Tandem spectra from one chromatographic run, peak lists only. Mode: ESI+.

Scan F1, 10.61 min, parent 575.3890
peak_mz:
144.072,323.777,455.342,501.931
rel. int.:
100,67,58,59

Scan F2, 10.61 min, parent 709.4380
peak_mz:
260.929,302.233,343.281,353.177,425.206,519.238,636.612,649.445,669.143
rel. int.:
36,100,51,38,33,51,36,49,48

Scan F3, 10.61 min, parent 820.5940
peak_mz:
133.088,177.110,177.122,257.246,301.275,397.245,803.573,803.606,804.580,820.598
rel. int.:
22,9,6,9,9,5,35,6,12,100

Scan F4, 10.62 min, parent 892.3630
peak_mz:
367.137,720.297,754.298,797.330,797.835,806.187,892.362
rel. int.:
1,1,1,1,1,1,100

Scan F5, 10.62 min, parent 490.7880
peak_mz:
89.062,100.113,148.109,196.125,261.231,281.197,335.194,363.188,439.258,450.344
rel. int.:
48,100,45,69,63,63,48,69,61,83

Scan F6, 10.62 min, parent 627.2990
peak_mz:
157.084,197.145,210.086,300.304,412.049,467.285,477.312,501.150,599.260,609.336
rel. int.:
86,81,100,71,71,73,92,76,80,78

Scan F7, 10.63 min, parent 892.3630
peak_mz:
892.360,892.862
rel. int.:
90,100

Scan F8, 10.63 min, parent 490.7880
peak_mz:
179.059,221.122,379.240,404.194,407.241,443.782,446.335,450.253,455.360,473.348
rel. int.:
36,47,55,78,67,100,43,37,39,51

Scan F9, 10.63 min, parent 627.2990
peak_mz:
133.091,202.128,311.198,344.237,349.231,540.269,578.859,587.308,599.274,610.375
rel. int.:
53,41,36,39,60,81,100,48,52,67

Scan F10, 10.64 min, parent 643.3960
peak_mz:
161.117,182.114,196.134,214.148,236.124,459.311,517.299,575.106,597.227,627.469
rel. int.:
56,44,87,100,44,57,99,79,78,85

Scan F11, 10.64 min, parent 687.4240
peak_mz:
131.110,227.136,265.080,415.282,518.484,610.131,622.408,647.343,651.426,652.420
rel. int.:
62,55,52,65,56,55,52,100,56,82

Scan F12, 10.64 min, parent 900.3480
peak_mz:
69.036,87.044,327.156,367.136,367.207,650.198,759.918,771.803,806.309,900.341
rel. int.:
3,4,3,3,2,3,6,3,2,100

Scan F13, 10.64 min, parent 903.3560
peak_mz:
389.126,466.273,475.162,636.747,680.430,731.280,732.275,774.290,774.804,903.356
rel. int.:
4,3,3,6,3,6,5,6,4,100

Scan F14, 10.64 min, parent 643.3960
peak_mz:
89.059,131.074,196.136,281.199,314.174,377.954,547.338,567.280,626.388,626.416
rel. int.:
47,47,99,68,39,46,56,46,58,100

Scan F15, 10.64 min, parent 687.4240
peak_mz:
133.091,325.216,337.034,500.160,595.937,626.344,652.401,652.426,653.430,679.866
rel. int.:
57,56,43,45,60,42,62,100,49,41

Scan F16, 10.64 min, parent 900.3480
peak_mz:
431.209,513.679,540.016,689.323,771.301,782.415,867.334,882.455,883.581,900.345
rel. int.:
3,4,3,3,6,3,2,3,3,100

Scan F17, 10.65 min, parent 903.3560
peak_mz:
234.743,475.157,581.247,731.259,774.799,861.822,863.353,863.842,883.381,903.362
rel. int.:
16,15,16,15,27,15,15,23,15,100

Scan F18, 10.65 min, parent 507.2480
peak_mz:
466.220,467.223,467.240
rel. int.:
100,57,27

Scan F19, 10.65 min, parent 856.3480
peak_mz:
281.105,367.141,552.277,599.645,770.804,814.382,822.282,839.069,856.350
rel. int.:
1,1,1,1,1,1,1,1,100

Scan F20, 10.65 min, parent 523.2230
peak_mz:
195.132,246.181,257.114,282.191,309.160,335.299,371.176,400.133,463.291,487.355
rel. int.:
58,71,58,56,62,100,60,85,64,62

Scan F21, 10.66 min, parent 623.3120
peak_mz:
281.185,297.193,298.179,327.142,385.168,485.269,504.211,600.905,615.477,623.309
rel. int.:
17,53,17,90,18,18,25,18,17,100

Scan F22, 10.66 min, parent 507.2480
peak_mz:
466.219,467.228
rel. int.:
100,28

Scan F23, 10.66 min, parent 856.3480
peak_mz:
367.134,657.316,699.914,720.288,720.834,762.312,804.814,856.349
rel. int.:
2,1,1,1,1,1,1,100

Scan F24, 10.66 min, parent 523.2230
peak_mz:
117.096,140.069,241.070,296.145,341.206,425.386,442.193,483.306,483.347,523.219
rel. int.:
43,46,100,71,41,41,41,65,60,75

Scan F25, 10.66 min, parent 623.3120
peak_mz:
102.092,297.182,303.142,333.949,431.232,436.214,464.212,522.826,565.369,623.313
rel. int.:
13,49,13,13,22,20,14,14,34,100

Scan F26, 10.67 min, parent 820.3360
peak_mz:
490.214,527.799,553.262,601.302,652.705,667.112,703.202,761.441,775.878,820.342
rel. int.:
1,1,2,1,1,1,1,2,2,100

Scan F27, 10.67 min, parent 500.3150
peak_mz:
81.074,117.085,262.210,285.271,312.838,353.117,378.232,443.273,459.246,461.275
rel. int.:
74,92,87,77,68,98,72,100,96,70

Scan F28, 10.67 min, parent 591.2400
peak_mz:
127.118,281.198,381.136,429.255,490.207,529.856,548.984,550.173,574.313,582.790
rel. int.:
58,64,46,46,100,56,64,92,96,51

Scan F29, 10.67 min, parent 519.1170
peak_mz:
124.081,175.141,213.091,247.100,318.172,334.752,397.133,413.128,438.151,479.314
rel. int.:
53,44,45,44,47,45,100,55,92,68

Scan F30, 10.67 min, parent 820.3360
peak_mz:
493.265,526.259,558.058,561.437,683.293,691.795,706.897,734.299,777.858,820.338
rel. int.:
2,2,2,2,4,2,2,3,1,100

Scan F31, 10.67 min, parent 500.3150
peak_mz:
330.699,336.956,416.808,418.304,459.286,459.305,459.969,480.296,483.316,500.316
rel. int.:
46,33,35,38,44,44,65,62,38,100

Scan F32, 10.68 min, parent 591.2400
peak_mz:
100.080,211.106,279.171,311.257,333.127,473.247,519.331,573.291,575.409,581.252
rel. int.:
88,100,83,66,68,90,63,63,88,78

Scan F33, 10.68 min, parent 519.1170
peak_mz:
121.103,149.133,193.124,211.108,282.987,395.117,397.128,397.144,399.158,438.154
rel. int.:
39,95,37,58,35,100,54,90,40,73

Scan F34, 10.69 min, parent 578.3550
peak_mz:
212.107,261.222,317.148,317.161,347.255,365.856,547.355,555.831,561.247,561.680
rel. int.:
12,31,100,90,12,18,22,20,13,29

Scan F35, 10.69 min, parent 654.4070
peak_mz:
158.099,222.138,267.129,279.176,310.726,428.165,484.377,526.128,595.402,612.983
rel. int.:
100,36,42,47,45,56,44,41,36,94

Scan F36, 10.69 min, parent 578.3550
peak_mz:
133.102,213.163,301.085,317.151,317.165,473.288,480.841,509.132,543.389,564.007
rel. int.:
25,18,30,100,40,18,21,18,22,24

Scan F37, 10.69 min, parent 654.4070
peak_mz:
164.107,246.136,301.221,369.186,449.278,554.319,588.688,595.529,623.399,637.349
rel. int.:
24,24,31,27,26,30,32,100,29,26

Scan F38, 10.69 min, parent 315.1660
peak_mz:
189.107,207.131,211.114,213.129,223.106,223.120,237.122,237.129,241.122,241.134
rel. int.:
68,41,70,60,56,45,36,79,100,60

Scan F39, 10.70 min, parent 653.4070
peak_mz:
103.083,114.081,176.142,190.126,220.883,364.308,377.224,446.062,569.267,582.364
rel. int.:
73,85,100,63,95,58,71,73,83,88

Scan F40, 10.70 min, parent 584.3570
peak_mz:
152.077,173.098,265.071,305.250,322.203,327.002,405.211,457.244,523.339,552.351
rel. int.:
18,17,14,15,100,14,23,32,32,18

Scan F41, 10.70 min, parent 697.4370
peak_mz:
143.054,183.180,346.152,377.178,443.068,462.249,477.257,495.308,518.614,542.341
rel. int.:
47,92,100,64,51,53,60,53,51,49

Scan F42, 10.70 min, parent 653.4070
peak_mz:
165.181,251.102,266.187,267.097,440.374,465.097,523.289,580.391,618.902,619.043
rel. int.:
100,29,73,38,43,44,43,29,31,38

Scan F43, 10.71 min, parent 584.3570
peak_mz:
117.094,161.057,211.115,212.127,221.144,287.045,410.675,473.319,505.279,555.349
rel. int.:
40,34,43,40,39,44,100,65,43,30

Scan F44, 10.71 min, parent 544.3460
peak_mz:
80.948,96.090,261.189,444.086,453.243,459.967,480.882,504.194,509.293,527.277
rel. int.:
23,15,21,16,28,20,20,17,21,100

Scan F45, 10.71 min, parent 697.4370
peak_mz:
187.111,255.234,332.164,427.279,487.375,497.269,532.377,607.479,638.406,668.180
rel. int.:
79,91,85,85,79,79,79,100,97,79

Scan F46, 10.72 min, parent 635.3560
peak_mz:
205.238,208.167,268.178,338.250,351.162,423.777,437.772,589.298,628.334,635.365
rel. int.:
1,1,1,1,1,1,1,1,1,100

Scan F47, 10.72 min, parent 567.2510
peak_mz:
290.293,297.185,368.160,386.157,408.774,418.255,485.279,487.325,526.293,533.352
rel. int.:
60,71,54,80,40,52,63,66,100,75

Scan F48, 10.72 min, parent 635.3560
peak_mz:
211.101,285.202,295.179,422.245,468.293,485.930,503.328,555.294,580.277,601.013
rel. int.:
53,76,64,53,58,60,100,64,64,67

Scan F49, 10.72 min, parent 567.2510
peak_mz:
161.137,312.206,449.311,483.305,489.182,490.186,509.225,527.183,548.359,548.561
rel. int.:
52,62,50,83,100,62,60,81,57,86

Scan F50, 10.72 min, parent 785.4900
peak_mz:
105.072,353.254,361.915,469.260,512.172,666.328,726.025,761.958,763.456,769.580
rel. int.:
66,38,40,51,48,58,100,45,82,49

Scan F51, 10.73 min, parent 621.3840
peak_mz:
211.113,227.123,306.225,323.188,327.143,453.254,510.883,567.320,571.918,613.933
rel. int.:
46,39,68,36,100,38,40,42,41,45

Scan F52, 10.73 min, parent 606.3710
peak_mz:
133.094,160.124,233.082,285.246,385.248,427.283,533.352,566.081,576.810,606.375
rel. int.:
12,11,14,11,21,18,23,15,12,100

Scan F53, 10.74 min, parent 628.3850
peak_mz:
227.212,243.067,331.156,344.000,385.669,568.411,588.290,589.307,593.199,628.379
rel. int.:
16,10,11,10,13,12,21,9,13,100

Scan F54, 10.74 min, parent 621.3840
peak_mz:
133.091,318.226,323.151,327.145,365.250,374.924,393.486,417.285,581.288,603.437
rel. int.:
91,68,100,100,70,74,70,70,87,83

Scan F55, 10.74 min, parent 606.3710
peak_mz:
112.116,209.106,224.997,297.138,339.107,385.175,427.214,463.292,524.966,527.787
rel. int.:
75,72,65,88,60,72,81,100,58,96

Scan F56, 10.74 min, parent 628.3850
peak_mz:
131.095,177.109,210.106,295.170,310.246,403.019,510.267,611.372,619.389,625.614
rel. int.:
81,100,72,74,74,75,74,92,68,68

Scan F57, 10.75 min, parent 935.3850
peak_mz:
133.088,850.345,912.813,935.377
rel. int.:
1,1,1,100

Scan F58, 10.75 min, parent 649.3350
peak_mz:
177.120,184.079,214.121,353.189,369.175,425.259,509.364,550.401,591.755,614.491
rel. int.:
46,41,34,38,34,100,57,48,33,35

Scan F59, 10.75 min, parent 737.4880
peak_mz:
89.057,132.075,192.113,272.234,275.159,279.187,298.150,350.299,555.860,588.822
rel. int.:
42,36,37,100,35,51,62,51,47,43

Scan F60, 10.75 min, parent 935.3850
peak_mz:
367.129,840.346,935.377
rel. int.:
1,1,100

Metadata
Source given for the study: cover crops
Preparation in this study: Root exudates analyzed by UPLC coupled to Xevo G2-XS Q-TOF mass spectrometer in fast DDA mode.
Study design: Root exudates of about 19 cover crop species were profiled by untapped LC-MS/MS in data-dependent acquisition mode. Each species has about three replicates, alongside pooled QC and blank samples. The design supports comparing exudate profiles between species.
Material: root exudate
Project: CoverCrop RootExudates LCMS/MS DDA
